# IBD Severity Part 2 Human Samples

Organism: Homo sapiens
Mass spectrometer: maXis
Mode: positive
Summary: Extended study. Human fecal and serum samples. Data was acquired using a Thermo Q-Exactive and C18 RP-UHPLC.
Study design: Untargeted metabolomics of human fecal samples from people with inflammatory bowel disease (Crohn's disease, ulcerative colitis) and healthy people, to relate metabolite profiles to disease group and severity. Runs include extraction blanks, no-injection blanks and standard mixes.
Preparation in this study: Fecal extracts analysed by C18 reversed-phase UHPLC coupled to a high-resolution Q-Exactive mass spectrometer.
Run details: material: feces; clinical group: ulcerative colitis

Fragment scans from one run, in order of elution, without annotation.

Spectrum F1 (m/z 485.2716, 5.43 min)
60.079;4
81.069;7
93.068;4
107.084;4
113.097;6
145.102;5
159.118;4
162.111;100
163.115;15
175.102;4
191.105;5
205.098;4
205.162;4
221.151;6
276.175;4
324.167;10
397.300;4
437.259;6

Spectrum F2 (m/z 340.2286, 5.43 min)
120.080;8
122.093;5
138.090;5
163.075;5
180.100;100
181.104;9
204.027;4
206.048;32
207.053;10
222.042;9
224.060;25
236.064;6
240.057;5
241.053;5
242.069;17
254.071;4
272.006;4
331.128;7

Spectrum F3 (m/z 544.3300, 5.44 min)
159.117;12
162.111;55
199.147;22
209.132;15
213.165;24
227.143;27
227.179;19
236.092;27
276.125;13
293.225;18
295.242;13
319.243;44
337.253;100
338.256;17
380.186;12
418.202;12
490.297;64
491.298;23

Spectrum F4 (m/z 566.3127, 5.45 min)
121.065;6
161.129;4
180.100;8
209.065;4
217.121;5
275.189;4
297.164;5
299.192;4
376.216;4
491.297;4
508.218;4
546.341;6
548.297;5
548.340;6
563.357;23
564.354;11
566.308;100

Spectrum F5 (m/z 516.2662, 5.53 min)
95.084;8
135.117;5
159.118;5
163.147;5
167.068;4
253.152;7
271.207;5
415.057;4
419.243;4
429.229;20
430.233;13
447.242;40
448.248;12
449.236;4
465.249;100
466.253;21
467.256;7
488.269;6

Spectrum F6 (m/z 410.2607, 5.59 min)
69.069;4
97.106;4
159.114;6
185.132;5
199.146;7
225.156;5
247.170;6
319.243;4
337.251;34
338.256;10
355.262;100
356.267;24
357.276;11
373.276;33
374.276;14
391.282;8
392.248;8
392.748;6

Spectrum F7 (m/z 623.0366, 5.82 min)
289.943;5
291.936;4
331.953;9
351.961;11
353.950;5
393.971;15
395.967;4
413.978;10
415.973;11
455.988;20
475.992;20
477.989;41
540.006;97
541.006;11
558.016;28
559.018;4
623.031;100

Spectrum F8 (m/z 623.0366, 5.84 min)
269.936;4
289.943;5
331.955;6
333.948;4
351.958;6
393.971;15
395.967;4
413.979;9
415.972;13
455.988;18
457.987;7
475.994;16
477.989;26
540.006;94
541.008;9
558.014;27
559.022;4
623.032;100

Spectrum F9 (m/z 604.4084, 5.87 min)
106.049;5
123.043;6
307.241;9
483.354;9
529.290;5
563.322;10
565.254;6
576.407;8
587.321;7
601.292;8
601.351;9
604.403;100

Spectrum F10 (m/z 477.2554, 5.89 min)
93.070;4
149.132;2
197.129;3
357.275;4
395.227;20
396.226;4
413.237;32
414.241;8
431.246;81
432.250;19
433.254;3
449.258;100
450.260;36
451.260;3
467.266;15
468.277;7
475.292;2

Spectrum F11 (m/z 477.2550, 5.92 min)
95.085;2
395.226;16
396.223;5
413.234;30
414.238;7
431.247;84
432.249;28
433.256;3
449.257;100
450.260;29
451.259;3
467.266;16
468.271;5

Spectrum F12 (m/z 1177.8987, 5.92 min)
357.278;100
358.283;24
359.283;5
375.288;35
376.293;7
393.300;7
394.309;2
749.573;4
750.562;2
767.584;3
785.592;21
786.599;12
787.604;3

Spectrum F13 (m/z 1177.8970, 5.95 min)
357.279;100
358.286;22
375.291;42
376.291;6
395.313;5
749.577;7
785.594;26
786.590;11
1074.649;5

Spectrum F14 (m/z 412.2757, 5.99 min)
121.100;5
133.099;6
135.115;6
147.117;8
149.133;6
161.134;6
181.122;4
195.138;8
209.154;5
215.177;12
221.151;10
243.212;9
247.168;9
275.198;5
321.255;4
357.279;100
358.283;30
395.221;7

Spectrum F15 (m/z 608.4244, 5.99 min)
243.208;4
339.269;6
357.278;100
358.283;36
359.283;5
375.286;4
411.263;5
412.274;8
412.776;7
421.277;10
421.779;7
431.255;6
449.260;16
450.261;3
561.198;4
599.410;5
599.918;5
608.418;7

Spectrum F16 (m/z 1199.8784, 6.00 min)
413.265;11
414.269;3
415.282;72
416.285;20
417.284;3
433.293;9
434.295;4
608.917;3
805.570;3
806.562;3
807.576;100
808.575;63
809.576;11
810.577;4

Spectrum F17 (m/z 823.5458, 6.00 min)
121.099;3
357.280;15
358.279;4
410.238;4
429.222;5
431.254;13
437.255;5
447.241;4
449.251;15
450.260;13
457.326;3
467.265;9
627.400;6
627.901;8
628.399;9
757.501;4
821.521;16
823.542;100

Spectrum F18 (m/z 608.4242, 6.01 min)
181.126;6
339.265;7
355.263;17
357.280;100
358.284;20
402.260;10
403.264;11
411.264;19
412.273;9
413.262;7
431.249;10
449.264;12
494.714;5
547.264;6
576.326;8
592.331;7
605.358;10
605.403;13

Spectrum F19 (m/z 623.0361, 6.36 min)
289.942;5
331.953;9
393.967;10
395.966;4
413.975;9
415.971;12
455.985;16
475.994;17
477.990;23
540.004;79
541.010;9
558.015;23
623.032;100

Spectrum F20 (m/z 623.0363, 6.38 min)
289.941;5
331.952;6
351.962;5
393.971;12
395.969;4
413.978;7
415.973;10
455.987;11
475.994;13
477.988;35
540.005;83
541.011;10
558.014;28
623.032;100

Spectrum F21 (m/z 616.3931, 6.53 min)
126.019;14
148.003;15
228.967;12
234.197;12
248.927;22
331.009;18
369.196;13
393.191;13
415.965;13
455.991;25
475.990;14
477.992;56
540.012;100
558.015;62

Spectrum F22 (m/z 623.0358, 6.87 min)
289.940;4
331.956;5
353.954;5
393.967;15
413.978;10
415.971;8
455.988;16
457.984;4
475.993;17
477.992;29
478.992;5
540.004;82
541.008;9
558.017;27
623.031;100

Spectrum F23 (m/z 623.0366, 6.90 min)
287.945;4
290.928;4
291.937;4
331.956;6
351.962;7
352.941;4
373.960;4
393.970;17
395.966;4
413.975;10
415.971;10
455.988;15
475.992;17
477.990;29
540.005;88
541.009;14
558.015;22
623.031;100

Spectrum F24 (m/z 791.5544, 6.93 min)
397.236;3
415.253;37
416.255;8
417.256;6
421.272;3
433.261;36
434.272;11
435.267;5
451.274;100
452.274;20
594.900;4
791.551;68

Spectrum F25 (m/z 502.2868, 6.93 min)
397.240;21
398.245;7
415.251;49
416.254;23
417.256;4
419.253;3
433.261;82
434.267;26
437.253;2
451.272;100
452.276;30
453.278;11
469.293;2
485.328;2
499.326;6
500.338;4
500.395;3

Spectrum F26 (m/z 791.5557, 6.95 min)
398.907;6
415.253;34
433.261;57
434.214;5
434.259;14
451.270;100
452.276;26
453.287;6
493.285;5
710.186;5
733.117;5
791.551;66

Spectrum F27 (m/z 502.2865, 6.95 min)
243.144;3
397.244;22
398.243;4
399.246;5
415.251;39
416.256;15
417.256;3
433.263;57
434.264;20
451.274;100
452.276;26
499.349;4
500.375;4

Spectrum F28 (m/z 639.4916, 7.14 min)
321.209;8
339.219;70
340.222;15
341.218;3
357.231;100
358.234;17
359.235;4
375.241;48
376.245;10
377.245;2
639.488;28

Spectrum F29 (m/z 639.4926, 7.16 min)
321.209;9
322.212;2
339.221;73
340.224;12
345.237;2
357.231;100
358.234;16
359.239;3
375.241;53
376.245;8
639.486;24

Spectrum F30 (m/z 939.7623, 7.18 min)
323.257;6
339.221;3
345.235;9
357.232;6
636.320;2
637.503;2
639.488;100
640.493;28
641.494;11
642.496;3
644.032;2
652.316;2

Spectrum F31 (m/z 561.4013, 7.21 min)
249.182;4
381.218;3
555.307;3
558.388;3
559.387;8
561.399;100

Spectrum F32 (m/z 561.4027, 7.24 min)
91.054;7
207.174;6
259.203;6
331.676;6
359.294;6
371.243;5
467.332;5
519.294;5
558.385;10
559.401;10
561.402;100

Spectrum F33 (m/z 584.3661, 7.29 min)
482.370;4
503.326;3
525.327;4
543.339;22
544.344;8
546.338;4
559.343;7
561.346;100
562.347;31
563.346;13
578.336;3
579.356;43
580.360;16
582.367;3

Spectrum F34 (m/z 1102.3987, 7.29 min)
479.345;6
481.365;22
482.368;10
643.931;3
644.009;100
645.015;6
646.036;3

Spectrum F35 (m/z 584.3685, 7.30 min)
313.133;4
481.364;5
543.331;17
544.329;6
545.341;4
547.335;4
559.341;3
561.346;100
562.350;50
563.344;7
565.342;4
579.357;32
580.362;11
581.361;6

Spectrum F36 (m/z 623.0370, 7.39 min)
289.945;6
321.238;4
331.953;8
351.962;8
353.956;4
393.969;15
411.981;5
413.979;10
415.970;14
455.991;14
457.982;5
475.994;21
477.987;35
540.006;99
541.012;11
558.017;28
623.033;100

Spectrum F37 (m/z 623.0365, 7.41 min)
331.954;8
333.950;4
393.971;12
413.976;11
415.971;11
455.991;9
457.977;5
475.995;18
477.990;34
540.007;85
541.010;10
558.018;30
623.031;100

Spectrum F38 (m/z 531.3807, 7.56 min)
97.100;5
443.251;5
488.726;5
529.351;9
531.385;100

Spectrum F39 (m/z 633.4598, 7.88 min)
577.334;7
595.377;5
631.389;7
631.462;14
633.457;100

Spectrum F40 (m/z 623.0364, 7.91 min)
290.925;8
331.952;8
333.948;5
351.960;6
352.952;6
353.954;6
393.971;14
413.977;14
415.974;15
455.989;20
457.984;6
475.993;19
477.986;45
540.007;93
541.010;14
558.014;32
559.021;6
623.032;100

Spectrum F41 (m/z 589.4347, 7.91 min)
80.947;3
353.264;4
586.409;3
587.428;16
589.427;100

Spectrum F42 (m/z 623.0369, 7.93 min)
269.933;4
291.938;4
331.953;9
351.957;5
393.970;8
413.975;10
415.974;7
455.987;10
475.995;16
477.988;29
540.005;75
541.009;11
558.014;22
623.032;100

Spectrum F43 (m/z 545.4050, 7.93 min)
141.096;3
317.215;5
527.386;3
545.400;100

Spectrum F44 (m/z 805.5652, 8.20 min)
406.772;4
488.856;4
563.271;5
805.559;100

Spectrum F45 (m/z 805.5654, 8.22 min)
805.563;100

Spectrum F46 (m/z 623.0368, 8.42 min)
331.950;6
351.961;10
373.964;5
393.970;18
395.962;6
413.974;9
415.973;11
455.987;22
457.982;5
475.993;19
477.988;30
478.983;6
540.007;87
541.011;10
558.016;36
623.032;100

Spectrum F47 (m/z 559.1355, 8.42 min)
80.949;2
149.139;2
184.884;3
207.033;2
225.043;2
226.054;2
283.047;2
299.079;2
355.069;2
357.062;4
386.184;2
557.467;3
559.132;100

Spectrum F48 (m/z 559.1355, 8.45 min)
73.045;3
74.050;2
80.946;3
151.148;2
225.052;3
281.051;3
287.006;5
311.219;5
355.062;2
357.066;4
557.433;2
559.131;100

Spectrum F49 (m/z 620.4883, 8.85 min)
267.943;5
291.939;7
331.958;9
351.957;5
371.967;6
393.969;19
413.975;12
415.972;14
455.985;19
457.982;11
475.989;16
477.988;42
540.005;100
541.009;17
558.017;35
559.023;9
617.475;6
618.474;8

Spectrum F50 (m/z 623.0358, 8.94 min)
248.981;4
290.925;5
331.953;6
351.954;7
353.956;5
393.970;22
413.978;12
415.973;17
455.986;18
457.988;6
475.994;16
477.990;40
478.992;8
540.006;91
541.007;9
558.017;37
623.032;100

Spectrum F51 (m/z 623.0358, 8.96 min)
125.991;4
289.943;5
291.937;5
331.952;6
351.961;9
353.956;6
393.970;13
413.979;8
415.969;12
455.988;15
475.993;13
477.991;31
540.005;85
541.005;11
558.017;32
559.020;4
623.032;100

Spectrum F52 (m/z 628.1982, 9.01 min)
223.063;44
225.043;17
266.998;13
281.051;13
285.008;26
286.014;10
299.063;22
303.018;12
341.010;9
355.069;100
356.067;44
357.065;18
359.028;29
371.101;15
372.105;10
373.094;12
429.088;16
430.087;10

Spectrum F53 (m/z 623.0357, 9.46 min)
289.945;6
309.950;4
331.957;11
351.959;7
393.972;15
413.978;9
415.972;12
455.985;17
457.985;7
475.995;18
477.989;29
478.996;4
540.007;95
541.010;10
558.019;30
623.032;100

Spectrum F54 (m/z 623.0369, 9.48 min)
269.936;4
287.944;5
331.950;4
351.959;5
353.957;5
393.972;20
395.967;4
413.975;9
415.975;12
455.987;12
457.982;6
475.995;17
477.988;32
478.989;5
540.006;92
541.006;10
558.018;27
623.032;100

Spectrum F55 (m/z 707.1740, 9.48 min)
90.976;4
284.813;5
299.073;5
355.075;6
359.021;4
361.019;7
444.736;4
707.167;100

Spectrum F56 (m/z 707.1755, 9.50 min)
223.064;2
299.061;2
300.060;5
301.066;2
342.017;2
355.072;4
356.064;1
357.066;2
358.068;2
359.035;2
360.325;1
361.026;2
372.095;1
373.100;2
431.090;2
432.093;1
705.548;1
707.169;100

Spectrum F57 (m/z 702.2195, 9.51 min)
73.047;12
149.042;15
223.063;44
224.067;21
281.048;11
285.011;33
297.083;10
299.062;40
301.059;11
341.017;24
355.069;100
356.069;48
357.067;34
359.030;45
371.097;31
429.089;33
430.088;9
445.124;13

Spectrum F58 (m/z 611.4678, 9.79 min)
90.976;8
184.885;7
261.145;8
311.143;6
332.228;5
337.171;5
355.067;6
363.191;6
371.098;6
445.201;5
609.341;7
609.446;17
611.464;100

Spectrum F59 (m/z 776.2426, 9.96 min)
223.062;31
281.053;14
285.007;14
297.081;20
299.062;37
301.059;8
341.022;14
355.068;100
356.073;27
357.072;21
359.027;30
360.031;10
361.021;14
371.100;64
372.097;11
429.087;21
445.124;23
503.098;16

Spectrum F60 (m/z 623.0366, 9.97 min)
289.942;6
331.952;5
351.961;5
393.968;13
413.977;9
415.973;11
455.989;15
457.984;6
475.992;15
477.989;24
478.985;4
540.007;87
541.010;11
558.016;23
559.017;4
623.032;100
